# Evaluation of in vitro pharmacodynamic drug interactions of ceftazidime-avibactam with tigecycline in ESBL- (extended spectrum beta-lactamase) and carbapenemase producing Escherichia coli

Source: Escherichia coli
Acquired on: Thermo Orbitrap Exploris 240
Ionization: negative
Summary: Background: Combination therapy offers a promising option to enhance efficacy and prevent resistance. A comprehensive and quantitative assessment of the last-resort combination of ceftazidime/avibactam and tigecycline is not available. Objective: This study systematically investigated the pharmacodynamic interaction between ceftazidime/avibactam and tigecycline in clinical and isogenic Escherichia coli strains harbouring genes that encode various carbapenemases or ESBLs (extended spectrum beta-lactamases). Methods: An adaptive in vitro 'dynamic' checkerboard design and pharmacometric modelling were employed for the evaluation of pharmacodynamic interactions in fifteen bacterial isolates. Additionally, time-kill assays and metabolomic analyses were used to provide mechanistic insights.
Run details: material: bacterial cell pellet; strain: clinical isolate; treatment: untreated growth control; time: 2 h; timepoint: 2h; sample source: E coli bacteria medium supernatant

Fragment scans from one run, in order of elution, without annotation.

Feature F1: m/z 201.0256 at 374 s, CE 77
mz,intensity
59.014,100
157.036,5
201.026,5

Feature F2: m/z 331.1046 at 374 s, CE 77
mz,intensity
55.437,9
61.422,9
63.125,9
72.888,9
91.614,10
136.292,10
140.682,9
149.554,9
154.058,100
206.696,11

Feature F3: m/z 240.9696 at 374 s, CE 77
mz,intensity
53.951,10
53.967,9
55.926,9
59.014,100
173.216,10

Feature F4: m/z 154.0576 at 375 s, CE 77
mz,intensity
48.000,100
154.058,5

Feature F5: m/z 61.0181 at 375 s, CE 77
mz,intensity
61.018,100

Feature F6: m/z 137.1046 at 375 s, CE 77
mz,intensity
43.965,1
137.105,100

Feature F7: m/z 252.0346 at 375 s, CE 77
mz,intensity
68.297,49
83.611,47
84.511,41
85.495,44
89.916,51
95.143,45
154.058,100
182.318,48
182.994,47

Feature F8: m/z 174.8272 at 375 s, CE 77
mz,intensity
59.014,8
62.070,7
73.933,6
174.828,100

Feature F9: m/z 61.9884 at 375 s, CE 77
mz,intensity
45.993,7
61.988,100

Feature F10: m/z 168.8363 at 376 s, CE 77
mz,intensity
44.030,4
48.470,4
111.455,4
123.916,4
168.837,100

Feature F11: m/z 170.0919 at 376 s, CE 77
mz,intensity
43.965,17
72.009,55
153.065,100
170.093,51

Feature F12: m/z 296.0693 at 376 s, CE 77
mz,intensity
83.819,25
95.576,30
137.541,30
154.058,100
180.863,31
199.942,31

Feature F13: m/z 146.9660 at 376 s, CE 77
mz,intensity
45.994,4
61.988,100

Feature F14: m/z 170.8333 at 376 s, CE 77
mz,intensity
70.591,2
143.819,3
170.833,100

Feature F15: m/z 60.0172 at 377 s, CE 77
mz,intensity
60.017,100

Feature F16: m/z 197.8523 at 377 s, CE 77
mz,intensity
61.988,100

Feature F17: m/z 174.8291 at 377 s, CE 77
mz,intensity
59.014,6
70.066,5
125.003,6
174.829,100

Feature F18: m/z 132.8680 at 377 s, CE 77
mz,intensity
44.990,2
132.868,100

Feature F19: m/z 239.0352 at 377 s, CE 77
mz,intensity
61.988,100
121.045,3
218.241,3

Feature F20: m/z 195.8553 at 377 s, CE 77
mz,intensity
45.994,4
61.988,100
195.855,4

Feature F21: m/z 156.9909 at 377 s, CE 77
mz,intensity
59.014,100
87.286,8
105.198,8
105.927,9
109.577,8
129.702,9

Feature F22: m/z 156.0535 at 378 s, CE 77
mz,intensity
40.904,3
48.000,7
49.995,100
52.428,4
57.441,3
68.673,3
81.198,3
141.323,3

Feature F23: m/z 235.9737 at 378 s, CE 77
mz,intensity
59.014,100
154.057,62
158.855,9
159.891,8
189.892,7

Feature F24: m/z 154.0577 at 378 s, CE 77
mz,intensity
48.000,100
154.058,5

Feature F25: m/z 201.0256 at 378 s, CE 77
mz,intensity
59.014,100
157.036,8
201.026,6

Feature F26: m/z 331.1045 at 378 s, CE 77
mz,intensity
69.039,12
142.942,16
154.058,100
265.079,14

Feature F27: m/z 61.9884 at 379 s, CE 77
mz,intensity
45.994,6
61.988,100

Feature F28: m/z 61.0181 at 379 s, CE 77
mz,intensity
61.018,100

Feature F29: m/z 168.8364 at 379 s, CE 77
mz,intensity
85.101,3
168.836,100

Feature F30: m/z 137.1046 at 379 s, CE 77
mz,intensity
130.944,2
137.105,100
